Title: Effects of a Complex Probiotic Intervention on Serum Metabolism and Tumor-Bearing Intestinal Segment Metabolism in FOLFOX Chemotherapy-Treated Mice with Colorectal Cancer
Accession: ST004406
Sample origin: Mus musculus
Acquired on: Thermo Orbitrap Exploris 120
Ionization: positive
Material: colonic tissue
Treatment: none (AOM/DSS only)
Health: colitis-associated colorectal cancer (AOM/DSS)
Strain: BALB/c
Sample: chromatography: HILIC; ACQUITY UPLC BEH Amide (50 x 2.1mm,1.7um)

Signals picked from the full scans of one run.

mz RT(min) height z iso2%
768.494 0.73 4.1e5 - -
850.593 0.73 3.3e5 - -
1123.831 0.73 3.2e5 - -
1150.857 0.73 3.1e5 - -
189.086 0.74 4.4e5 - -
744.497 0.74 3.6e5 1 -
251.077 0.76 1.5e6 - -
226.180 0.76 1.3e6 - -
242.113 0.76 1.1e6 - -
244.190 0.76 9.1e5 - -
358.227 0.76 7.8e5 - -
703.510 0.76 4.5e5 - -
822.562 0.76 3.5e5 - -
381.188 0.76 3.1e5 - -
177.087 0.77 3.1e6 - -
692.521 0.77 2.8e6 1 12
690.505 0.77 1.9e6 1 -
800.579 0.77 9.1e5 1 -
688.490 0.77 8.2e5 1 -
167.092 0.77 6.6e5 - -
827.598 0.77 4.9e5 - -
664.527 0.77 4.8e5 - -
828.606 0.77 4.3e5 - -
509.287 0.77 3.6e5 - -
842.586 0.77 3.4e5 - -
540.447 0.77 3.2e5 - -
823.565 0.77 3.2e5 - -
529.529 0.77 3.1e5 - -
217.118 0.78 3.5e6 1 -
678.506 0.78 3.4e6 1 12
159.076 0.78 7.8e5 - -
270.315 0.78 6.2e5 - -
212.118 0.78 6.2e5 - -
337.237 0.78 6.0e5 - -
120.065 0.78 4.2e5 - -
248.114 0.79 1.4e6 - -
798.566 0.79 8.7e5 1 -
316.320 0.79 6.9e5 - -
187.107 0.79 4.7e5 - -
175.086 0.79 3.6e5 - -
